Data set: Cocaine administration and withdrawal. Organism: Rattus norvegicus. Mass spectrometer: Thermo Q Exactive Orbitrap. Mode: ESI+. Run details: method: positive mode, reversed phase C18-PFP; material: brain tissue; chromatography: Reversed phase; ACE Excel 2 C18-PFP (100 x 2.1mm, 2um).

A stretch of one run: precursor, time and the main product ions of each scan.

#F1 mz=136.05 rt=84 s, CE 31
mz,intensity
89.13,4
107.19,4
118.95,100

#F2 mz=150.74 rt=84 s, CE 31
mz,intensity
89.10,10
93.16,9
104.12,4
107.09,100
109.06,25
122.11,8
123.17,44
131.33,5
132.12,21
133.08,39
134.10,5

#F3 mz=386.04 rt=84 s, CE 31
mz,intensity
134.07,5
250.04,100

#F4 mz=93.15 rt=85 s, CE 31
mz,intensity
57.17,12
75.06,100

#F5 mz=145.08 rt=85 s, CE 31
mz,intensity
85.14,100
86.18,7
99.09,5
103.17,5
127.05,55

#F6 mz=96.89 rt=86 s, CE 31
mz,intensity
55.18,46
67.19,3
68.11,7
69.18,64
79.14,100
96.97,10

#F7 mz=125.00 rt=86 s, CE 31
mz,intensity
68.08,9
69.09,22
79.13,3
81.12,12
82.11,8
83.18,4
96.27,7
97.14,20
107.07,100
108.10,9
125.06,8

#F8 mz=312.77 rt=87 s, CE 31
mz,intensity
127.05,70
145.18,29
173.01,88
174.14,8
220.10,4
249.00,5
267.13,5
278.28,5
279.13,9
281.61,5
287.49,26
288.10,13
291.38,25
293.68,61
294.90,25
296.81,12
300.76,100
306.66,5

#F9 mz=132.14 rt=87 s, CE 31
mz,intensity
86.13,100

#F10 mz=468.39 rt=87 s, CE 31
mz,intensity
213.09,9
317.88,19
364.53,10
373.40,72
374.32,6
382.33,68
394.35,4
408.35,14
416.86,60
417.95,5
421.93,14
428.95,13
430.91,100
431.88,7
439.20,8
440.14,9
459.36,62
460.41,6

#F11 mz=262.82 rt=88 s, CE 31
mz,intensity
86.25,7
131.14,3
132.21,100
173.09,16
174.07,4
186.97,16
216.03,3
217.07,6
230.89,42
243.98,8
245.01,13

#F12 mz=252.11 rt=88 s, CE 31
mz,intensity
136.10,40
162.11,32
163.20,4
188.16,7
192.06,14
206.07,55
207.13,5
220.81,4
229.20,21
234.09,100
235.16,10
243.66,4

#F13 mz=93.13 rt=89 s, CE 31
mz,intensity
75.16,100

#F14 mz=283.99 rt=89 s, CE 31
mz,intensity
152.19,100

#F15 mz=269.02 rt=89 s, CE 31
mz,intensity
137.18,100

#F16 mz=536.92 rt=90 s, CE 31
mz,intensity
268.91,100
400.98,4

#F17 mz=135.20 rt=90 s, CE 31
mz,intensity
89.18,100

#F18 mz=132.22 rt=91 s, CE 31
mz,intensity
86.11,100

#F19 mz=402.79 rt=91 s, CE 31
mz,intensity
137.07,9
209.21,9
252.20,4
253.02,7
269.05,21
271.02,100
272.13,19
314.19,5
315.03,7
316.08,34
329.24,20
330.04,6
360.04,5
373.80,4
375.35,8
384.02,13
385.01,31
386.15,10

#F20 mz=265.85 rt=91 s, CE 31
mz,intensity
131.09,6
132.09,52
135.13,36
156.15,4
176.09,9
190.12,8
191.01,100
192.07,12
219.12,14
220.13,9
229.19,4
233.11,4
234.03,22
237.13,5
247.08,18
248.06,11
250.96,16
255.97,3

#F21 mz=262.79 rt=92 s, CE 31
mz,intensity
131.06,11
132.09,85
149.16,9
173.05,48
174.09,12
186.88,59
204.26,19
216.00,86
217.01,39
218.02,9
219.20,22
226.00,8
230.91,100
234.07,9
235.06,9
236.07,9
243.94,39
245.13,18

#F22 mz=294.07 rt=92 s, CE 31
mz,intensity
276.16,100

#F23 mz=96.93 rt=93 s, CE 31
mz,intensity
55.31,55
69.14,100
79.30,35

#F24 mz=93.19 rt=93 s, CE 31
mz,intensity
57.21,7
75.13,100

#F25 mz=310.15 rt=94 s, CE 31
mz,intensity
98.07,4
116.08,10
126.09,15
195.00,34
213.14,100

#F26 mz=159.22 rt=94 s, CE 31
mz,intensity
99.14,100
100.11,63
117.16,10
141.00,19

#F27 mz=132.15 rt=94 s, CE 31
mz,intensity
86.16,100

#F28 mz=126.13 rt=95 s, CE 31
mz,intensity
109.07,100

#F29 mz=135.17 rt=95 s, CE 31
mz,intensity
89.25,100

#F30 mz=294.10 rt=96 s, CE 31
mz,intensity
276.13,100

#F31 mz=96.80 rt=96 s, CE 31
mz,intensity
55.15,67
67.16,6
68.35,11
69.17,100
79.14,90
88.21,7

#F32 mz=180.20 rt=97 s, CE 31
mz,intensity
110.09,28
111.36,4
121.07,3
133.06,59
134.09,50
135.12,44
137.12,96
138.23,19
145.30,3
151.03,12
152.05,7
157.28,3
161.00,12
162.13,50
163.15,100
180.09,62

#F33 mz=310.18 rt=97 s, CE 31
mz,intensity
98.17,3
116.17,9
126.03,17
195.03,30
213.12,100
214.23,4

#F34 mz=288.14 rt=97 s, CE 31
mz,intensity
270.14,100

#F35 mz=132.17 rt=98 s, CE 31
mz,intensity
86.10,100

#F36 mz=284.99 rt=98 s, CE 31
mz,intensity
153.16,100

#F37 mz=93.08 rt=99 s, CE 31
mz,intensity
57.17,12
75.15,100

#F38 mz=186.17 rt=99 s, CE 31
mz,intensity
104.13,7
110.06,46
120.08,8
123.23,25
126.26,8
138.36,6
139.12,13
140.12,11
142.98,8
149.18,8
151.10,13
157.10,24
158.14,8
167.07,71
168.23,48
169.05,100
170.09,45
186.23,10

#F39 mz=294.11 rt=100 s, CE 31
mz,intensity
276.13,100

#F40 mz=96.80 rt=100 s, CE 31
mz,intensity
55.17,50
68.10,4
69.12,97
79.13,100
97.14,6

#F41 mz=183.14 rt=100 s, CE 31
mz,intensity
105.11,4
126.07,5
134.17,7
135.12,11
136.11,22
137.15,4
155.02,100
156.09,5
164.04,20
165.12,11
183.12,3

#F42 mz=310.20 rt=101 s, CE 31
mz,intensity
98.07,4
116.10,9
126.05,15
195.04,32
213.15,100
214.21,3

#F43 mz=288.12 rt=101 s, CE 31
mz,intensity
270.14,100

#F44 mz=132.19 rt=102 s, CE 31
mz,intensity
86.12,100

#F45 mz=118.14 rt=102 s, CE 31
mz,intensity
72.11,100
100.06,6

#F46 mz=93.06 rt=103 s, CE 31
mz,intensity
57.15,12
75.04,100

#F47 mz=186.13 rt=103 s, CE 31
mz,intensity
110.04,60
120.06,7
123.24,22
125.08,8
126.15,8
138.11,6
139.14,23
140.15,14
143.14,10
149.24,7
151.20,17
153.01,7
157.07,21
158.12,8
167.09,98
168.23,59
169.08,100
170.10,42

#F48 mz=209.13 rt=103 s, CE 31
mz,intensity
192.18,100

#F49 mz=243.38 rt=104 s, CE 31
mz,intensity
102.17,3
123.13,5
173.24,10
193.27,100
215.24,14

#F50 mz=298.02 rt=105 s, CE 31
mz,intensity
152.09,100

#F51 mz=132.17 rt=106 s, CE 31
mz,intensity
86.26,100

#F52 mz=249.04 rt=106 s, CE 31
mz,intensity
120.02,20
144.05,30
161.05,21
203.16,9
207.15,28
231.00,100

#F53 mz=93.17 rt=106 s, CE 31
mz,intensity
57.16,13
75.14,100

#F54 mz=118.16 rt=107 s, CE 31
mz,intensity
72.12,100
100.09,4

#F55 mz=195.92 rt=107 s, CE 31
mz,intensity
70.12,8
89.08,23
107.10,4
133.10,25
137.09,15
138.19,8
149.10,23
151.09,9
154.07,65
163.91,100
177.06,17
178.03,45
179.05,9

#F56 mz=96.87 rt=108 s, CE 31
mz,intensity
55.11,38
69.13,68
79.13,100
97.15,4

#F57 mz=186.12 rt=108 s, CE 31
mz,intensity
110.04,50
111.13,6
120.12,5
123.28,19
126.07,7
139.12,23
140.09,13
143.09,7
149.19,6
151.12,12
153.00,6
154.05,6
157.05,16
158.06,6
167.07,78
168.09,44
169.01,100
170.11,27

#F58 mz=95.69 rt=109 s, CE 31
mz,intensity
63.27,5
67.24,100
68.23,36
77.02,34
78.32,8
81.45,10

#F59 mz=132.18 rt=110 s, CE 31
mz,intensity
86.17,100

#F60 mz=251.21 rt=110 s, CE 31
mz,intensity
162.10,10
177.03,5
178.07,9
179.10,79
180.20,13
191.09,68
192.09,10
193.19,4
205.03,19
206.12,4
233.09,100
234.22,16
251.06,9

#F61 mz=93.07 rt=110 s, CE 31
mz,intensity
57.16,10
75.12,100

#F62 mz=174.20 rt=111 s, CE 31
mz,intensity
127.18,24
128.17,100
129.21,3
157.16,4

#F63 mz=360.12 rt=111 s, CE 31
mz,intensity
124.16,3
180.17,4
198.11,100

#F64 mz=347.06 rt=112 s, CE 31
mz,intensity
128.24,4
174.22,100

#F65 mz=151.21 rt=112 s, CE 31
mz,intensity
93.26,8
101.34,4
107.11,100
109.17,53
110.19,13
121.02,7
122.47,16
123.21,56
124.23,18
130.93,8
132.47,29
133.22,50
134.24,10
135.07,13
136.35,6
151.16,92

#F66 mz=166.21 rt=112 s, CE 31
mz,intensity
120.10,100
121.11,3
149.02,4

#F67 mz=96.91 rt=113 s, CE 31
mz,intensity
55.27,35
69.02,52
79.10,100

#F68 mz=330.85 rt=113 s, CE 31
mz,intensity
120.10,6
166.05,100

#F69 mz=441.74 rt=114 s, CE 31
mz,intensity
166.15,41
167.14,23
261.09,79
276.11,25
277.09,18
280.26,39
344.34,18
367.60,17
368.22,16
383.23,16
384.04,19
396.16,32
397.26,24
406.32,15
410.28,18
423.24,86
424.18,100
432.15,55

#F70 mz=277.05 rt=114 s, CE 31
mz,intensity
147.06,100
259.09,33

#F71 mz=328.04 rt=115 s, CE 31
mz,intensity
310.25,100

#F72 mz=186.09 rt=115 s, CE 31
mz,intensity
110.08,43
111.13,8
123.18,18
126.12,9
138.22,5
139.13,14
140.19,9
142.38,6
143.06,6
149.16,7
151.13,12
153.94,5
157.09,13
158.16,6
167.06,68
168.27,60
169.07,100
170.08,29

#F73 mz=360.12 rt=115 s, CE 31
mz,intensity
124.12,3
180.15,4
198.06,100

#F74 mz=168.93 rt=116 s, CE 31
mz,intensity
107.12,8
109.24,5
123.13,15
136.98,18
140.15,4
141.18,37
150.21,12
151.10,100
152.07,7
